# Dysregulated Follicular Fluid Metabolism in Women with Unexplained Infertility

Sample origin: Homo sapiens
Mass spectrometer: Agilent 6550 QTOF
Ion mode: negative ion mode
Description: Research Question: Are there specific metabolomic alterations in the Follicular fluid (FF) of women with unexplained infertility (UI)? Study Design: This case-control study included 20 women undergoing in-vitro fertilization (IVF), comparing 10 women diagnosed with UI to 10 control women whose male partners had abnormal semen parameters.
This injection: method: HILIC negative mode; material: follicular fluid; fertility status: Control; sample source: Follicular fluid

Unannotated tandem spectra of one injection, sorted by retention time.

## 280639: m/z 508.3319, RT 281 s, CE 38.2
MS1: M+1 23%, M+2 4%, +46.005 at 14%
<peaks>
152.992 | 7%
168.040 | 8%
224.065 | 15%
225.066 | 2%
242.074 | 2%
283.259 | 100%
284.032 | 2%
284.261 | 36%
285.266 | 3%
332.982 | 2%
335.987 | 3%
</peaks>

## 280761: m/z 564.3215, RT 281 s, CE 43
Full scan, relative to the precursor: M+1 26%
<peaks>
152.992 | 12%
168.038 | 12%
224.064 | 27%
225.071 | 3%
242.074 | 4%
279.227 | 100%
280.228 | 18%
281.183 | 2%
281.242 | 95%
282.246 | 14%
283.258 | 36%
424.461 | 2%
</peaks>

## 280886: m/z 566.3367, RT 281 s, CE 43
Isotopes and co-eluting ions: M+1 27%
<peaks>
152.989 | 5%
168.039 | 6%
224.063 | 15%
281.242 | 43%
282.245 | 12%
283.259 | 100%
284.260 | 18%
</peaks>

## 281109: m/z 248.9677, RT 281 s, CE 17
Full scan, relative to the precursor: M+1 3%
<peaks>
162.086 | 3%
167.024 | 1%
179.994 | 2%
221.990 | 1%
248.967 | 100%
</peaks>

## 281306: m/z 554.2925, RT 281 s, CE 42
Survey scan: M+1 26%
<peaks>
122.980 | 2%
152.991 | 8%
168.039 | 14%
224.063 | 19%
225.068 | 4%
242.073 | 5%
269.216 | 2%
269.243 | 17%
270.250 | 3%
279.227 | 100%
280.229 | 21%
281.206 | 3%
281.242 | 60%
282.246 | 14%
283.258 | 38%
</peaks>

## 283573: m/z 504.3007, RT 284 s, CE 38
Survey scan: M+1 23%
<peaks>
111.079 | 2%
152.992 | 15%
153.997 | 3%
160.989 | 2%
168.025 | 3%
168.039 | 11%
175.030 | 2%
215.988 | 2%
224.063 | 18%
227.191 | 5%
228.180 | 3%
228.201 | 5%
242.072 | 6%
252.983 | 2%
253.023 | 3%
279.226 | 100%
280.111 | 2%
280.174 | 2%
280.230 | 20%
281.242 | 82%
282.244 | 13%
283.223 | 4%
283.258 | 55%
363.003 | 2%
400.965 | 2%
401.962 | 3%
447.992 | 2%
</peaks>

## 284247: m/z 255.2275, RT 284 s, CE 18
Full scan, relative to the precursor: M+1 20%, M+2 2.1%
<peaks>
116.990 | 4%
119.018 | 3%
128.996 | 5%
142.987 | 3%
146.988 | 1%
152.988 | 17%
154.010 | 3%
175.038 | 8%
192.000 | 5%
201.832 | 2%
212.130 | 5%
218.981 | 4%
219.837 | 3%
222.831 | 2%
228.921 | 1%
253.217 | 6%
255.225 | 100%
</peaks>

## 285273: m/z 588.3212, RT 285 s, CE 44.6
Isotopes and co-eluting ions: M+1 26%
<peaks>
102.996 | 11%
152.993 | 24%
168.040 | 25%
205.190 | 16%
224.064 | 31%
235.028 | 17%
242.066 | 13%
243.075 | 11%
255.231 | 10%
259.237 | 15%
279.992 | 10%
280.982 | 15%
285.185 | 10%
286.009 | 11%
295.996 | 15%
303.207 | 16%
303.229 | 35%
304.225 | 17%
304.997 | 15%
305.201 | 14%
305.240 | 100%
306.242 | 22%
317.001 | 10%
322.992 | 15%
326.956 | 13%
327.113 | 16%
343.995 | 10%
350.227 | 12%
365.981 | 15%
368.964 | 10%
377.081 | 13%
379.980 | 22%
389.015 | 13%
404.816 | 13%
406.987 | 16%
550.997 | 15%
</peaks>

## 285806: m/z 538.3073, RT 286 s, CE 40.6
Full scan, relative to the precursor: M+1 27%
<peaks>
152.992 | 3%
168.039 | 3%
224.064 | 8%
255.228 | 100%
256.231 | 16%
</peaks>

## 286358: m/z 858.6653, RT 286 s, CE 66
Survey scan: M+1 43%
<peaks>
112.981 | 3%
128.992 | 2%
168.039 | 100%
169.041 | 11%
170.044 | 4%
240.984 | 2%
450.968 | 2%
</peaks>

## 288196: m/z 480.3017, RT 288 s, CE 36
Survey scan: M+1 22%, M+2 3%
<peaks>
168.037 | 4%
224.064 | 9%
255.228 | 100%
256.230 | 29%
257.231 | 2%
415.996 | 2%
</peaks>

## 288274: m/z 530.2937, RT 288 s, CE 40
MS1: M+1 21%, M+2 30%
<peaks>
152.992 | 2%
168.040 | 6%
224.064 | 8%
255.227 | 100%
256.231 | 17%
257.239 | 2%
</peaks>
